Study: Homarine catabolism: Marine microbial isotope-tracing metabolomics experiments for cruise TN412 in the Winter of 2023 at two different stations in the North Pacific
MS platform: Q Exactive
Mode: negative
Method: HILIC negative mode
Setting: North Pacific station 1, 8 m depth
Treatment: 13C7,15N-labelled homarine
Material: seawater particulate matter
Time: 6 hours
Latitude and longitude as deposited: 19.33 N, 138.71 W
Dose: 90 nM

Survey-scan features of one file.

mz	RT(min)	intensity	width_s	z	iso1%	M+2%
154.061	8.80	4.8e4	40	-	-	-
79.029	8.83	9.3e4	24	-	-	-
117.020	8.85	1.1e5	8	-	-	-
122.054	8.85	4.9e4	25	-	-	-
206.046	8.85	4.2e4	26	-	-	-
96.044	8.88	5.8e4	40	-	-	-
158.054	8.88	5.3e4	20	-	-	-
172.976	8.89	1.1e5	42	-	-	-
213.089	8.89	9.6e4	22	-	-	-
137.071	8.89	5.2e4	17	-	-	-
61.004	8.91	7.3e4	25	-	-	-
122.966	8.91	4.3e4	51	-	-	-
61.036	8.92	7.0e4	7	-	-	-
76.969	8.94	3.4e5	360	-	-	-
102.055	8.94	1.5e5	45	-	-	-
95.979	8.94	1.4e5	137	-	-	-
119.048	8.94	4.8e4	28	-	-	-
172.051	8.94	4.6e4	29	-	-	-
176.046	8.94	4.5e4	22	-	-	-
132.039	8.94	4.4e4	17	-	-	-
170.996	8.95	1.0e5	127	-	-	-
96.976	8.95	9.4e4	95	-	-	-
154.946	8.95	5.4e4	9	-	-	-
140.965	8.97	1.6e5	93	-	-	-
97.003	8.97	4.3e4	34	-	-	-
146.024	9.00	5.1e4	26	-	-	-
61.027	9.01	7.2e4	17	-	-	-
198.956	9.01	6.4e4	20	-	-	-
190.022	9.01	4.7e4	9	-	-	-
115.050	9.01	4.2e4	32	-	-	-
96.959	9.03	4.7e4	34	-	-	-
151.070	9.03	4.3e4	33	-	-	-
75.008	9.05	4.6e5	17	-	-	-
117.020	9.05	9.5e4	13	-	-	-
255.100	9.05	5.8e4	40	-	-	-
85.040	9.05	5.5e4	12	-	-	-
218.105	9.05	4.8e4	21	-	-	-
150.041	9.06	3.9e5	12	-	-	-
172.957	9.06	9.0e4	48	-	-	-
110.024	9.06	5.3e4	58	-	-	-
149.054	9.06	5.0e4	17	-	-	-
95.975	9.08	8.0e4	46	-	-	-
94.004	9.08	5.6e4	6	-	-	-
147.056	9.08	4.7e4	18	-	-	-
132.019	9.08	4.5e4	19	-	-	-
130.040	9.09	4.5e5	33	-	-	-
97.040	9.09	1.9e5	56	-	-	-
61.017	9.11	1.2e5	12	-	-	-
119.035	9.12	4.1e4	28	-	-	-
134.981	9.14	8.6e4	55	-	-	-
154.947	9.14	4.7e4	19	-	-	-
172.051	9.15	5.9e4	8	-	-	-
211.073	9.15	5.7e4	30	-	-	-
137.035	9.17	1.9e5	19	-	-	-
93.045	9.17	1.4e5	11	-	-	-
135.055	9.17	1.3e5	29	-	-	-
164.057	9.17	5.1e4	11	-	-	-
117.020	9.20	6.9e4	16	-	-	-
76.003	9.20	5.8e4	6	-	-	-
85.040	9.20	5.2e4	14	-	-	-
158.035	9.20	4.9e4	11	-	-	-
189.089	9.20	4.9e4	15	-	-	-
149.082	9.20	4.7e4	15	-	-	-
112.051	9.20	4.2e4	12	-	-	-
136.051	9.21	4.7e5	32	-	-	-
93.008	9.21	2.3e5	17	-	-	-
61.004	9.21	5.4e4	8	-	-	-
199.062	9.21	4.2e4	20	-	-	-
87.008	9.23	5.4e4	62	-	-	-
80.964	9.26	4.6e5	66	-	-	-
238.949	9.26	5.8e4	77	-	-	-
192.972	9.26	4.8e4	25	-	-	-
201.089	9.26	4.4e4	25	-	-	-
177.041	9.26	4.2e4	10	-	-	-
73.016	9.27	4.7e4	7	-	-	-
253.093	9.29	1.2e5	12	-	-	-
141.066	9.29	5.6e4	12	-	-	-
116.071	9.31	9.6e4	12	-	-	-
116.927	9.32	1.1e5	16	-	-	-
103.998	9.34	5.4e4	69	-	-	-
76.003	9.34	4.8e4	7	-	-	-
115.003	9.34	4.8e4	6	-	-	-
76.987	9.35	2.1e5	10	-	-	-
109.051	9.35	5.9e4	5	-	-	-
148.961	9.37	5.0e4	6	-	-	-
157.011	9.37	4.3e4	7	-	-	-
132.983	9.38	3.1e5	60	-	-	-
134.960	9.38	6.9e4	63	-	-	-
256.947	9.38	6.1e4	21	-	-	-
133.984	9.40	9.5e4	23	-	-	-
61.017	9.40	7.0e4	8	-	-	-
132.019	9.40	4.4e4	6	-	-	-
190.974	9.41	1.0e5	28	-	-	-
151.025	9.41	8.9e4	11	-	-	-
191.975	9.44	4.9e4	17	-	-	-
137.940	9.47	4.2e4	7	-	-	-
137.046	9.49	5.0e4	6	-	-	-
138.906	9.50	6.7e4	7	-	-	-
303.681	9.52	9.5e4	32	-	-	-
218.896	9.52	7.2e4	7	-	-	-
208.110	9.54	1.0e5	13	-	-	-
417.228	9.54	6.6e4	12	-	-	-
296.687	9.55	3.1e5	7	-	-	-
294.689	9.55	2.6e5	4	-	-	-
178.062	9.55	6.4e4	8	-	-	-
265.922	9.57	1.4e5	13	-	-	-
158.844	9.58	1.5e5	12	-	-	-
267.920	9.58	8.5e4	11	-	-	-
252.884	9.58	6.9e4	12	-	-	-
263.924	9.58	6.2e4	9	-	-	-
322.727	9.60	1.3e5	16	-	-	-
61.027	9.60	9.5e4	34	-	-	-
143.920	9.60	6.0e4	10	-	-	-
212.018	9.60	5.0e4	43	-	-	-
61.017	9.61	2.8e5	6	-	-	-
111.055	9.61	2.3e5	19	-	-	-
155.001	9.61	2.3e5	10	-	-	-
61.036	9.61	7.5e4	34	-	-	-
256.816	9.61	6.9e4	15	-	-	-
141.922	9.61	5.7e4	6	-	-	-
122.035	9.63	3.4e5	6	-	-	-
61.115	9.63	2.0e5	37	-	-	-
267.736	9.63	1.5e5	16	-	-	-
260.812	9.63	1.0e5	17	-	-	-
78.930	9.63	7.5e4	11	-	-	-
448.557	9.63	7.3e4	9	-	-	-
301.683	9.63	7.1e4	17	-	-	-
139.050	9.63	6.0e4	24	-	-	-
124.020	9.63	5.0e4	11	-	-	-
117.019	9.63	5.0e4	11	-	-	-
375.605	9.65	3.5e5	4	-	-	-
373.607	9.65	2.8e5	5	-	-	-
377.603	9.65	2.7e5	6	-	-	-
160.842	9.65	1.9e5	22	-	-	-
302.731	9.65	8.1e4	15	-	-	-
222.765	9.65	7.1e4	17	-	-	-
302.803	9.65	6.4e4	8	-	-	-
348.707	9.66	9.7e4	12	-	-	-
184.062	9.66	6.6e4	28	-	-	-
346.708	9.66	6.2e4	15	-	-	-
224.763	9.66	6.0e4	9	-	-	-
61.017	9.68	1.4e5	10	-	-	-
61.998	9.68	1.1e5	282	-	-	-
177.869	9.68	1.0e5	13	-	-	-
80.902	9.68	1.0e5	16	-	-	-
254.882	9.68	7.5e4	36	-	-	-
138.906	9.68	6.9e4	17	-	-	-
179.867	9.68	6.2e4	6	-	-	-
320.729	9.69	1.3e5	14	-	-	-
80.929	9.69	9.8e4	15	-	-	-
384.643	9.69	5.6e4	8	-	-	-
290.007	9.69	4.7e4	14	-	-	-
162.840	9.71	1.1e5	23	-	-	-
202.820	9.71	1.0e5	20	-	-	-
98.035	9.71	7.6e4	19	-	-	-
268.732	9.73	1.7e5	16	-	-	-
61.027	9.73	8.6e4	19	-	-	-
121.028	9.73	8.5e4	15	-	-	-
216.089	9.73	7.8e4	8	-	-	-
103.998	9.73	6.1e4	36	-	-	-
61.001	9.74	4.6e5	25	-	-	-
180.841	9.74	1.6e5	27	-	-	-
258.814	9.74	1.2e5	18	-	-	-
185.083	9.74	9.6e4	8	-	-	-
198.825	9.74	7.9e4	19	-	-	-
78.931	9.74	7.4e4	16	-	-	-
120.019	9.74	6.5e4	12	-	-	-
178.844	9.76	1.8e5	23	-	-	-
141.001	9.76	1.2e5	30	-	-	-
200.822	9.77	1.7e5	19	-	-	-
304.729	9.77	7.7e4	7	-	-	-
101.023	9.77	6.7e4	102	-	-	-
158.046	9.77	4.8e4	19	-	-	-
212.017	9.77	4.6e4	55	-	-	-
196.897	9.79	7.4e4	16	-	-	-
300.684	9.79	6.3e4	7	-	-	-
212.876	9.79	4.2e4	20	-	-	-
90.970	9.80	2.4e5	46	-	-	-
298.686	9.80	1.5e5	15	-	-	-
389.669	9.80	1.3e5	6	-	-	-
391.667	9.80	1.3e5	6	-	-	-
157.011	9.80	5.8e4	25	-	-	-
169.098	9.80	5.7e4	28	-	-	-
108.039	9.82	6.7e4	13	-	-	-
302.683	9.82	5.7e4	13	-	-	-
212.132	9.82	5.0e4	42	-	-	-
104.024	9.83	7.0e4	10	-	-	-
162.078	9.83	5.5e4	9	-	-	-
306.678	9.83	4.5e4	12	-	-	-
61.003	9.85	9.9e4	43	-	-	-
71.013	9.85	6.0e4	9	-	-	-
115.003	9.85	4.8e4	20	-	-	-
100.039	9.87	8.1e4	15	-	-	-
146.035	9.87	8.1e4	22	-	-	-
135.030	9.87	7.9e4	10	-	-	-
117.091	9.87	7.9e4	22	-	-	-
84.008	9.87	7.8e4	36	-	-	-
164.082	9.87	7.3e4	6	-	-	-
225.089	9.87	7.0e4	11	-	-	-
151.062	9.87	6.8e4	6	-	-	-
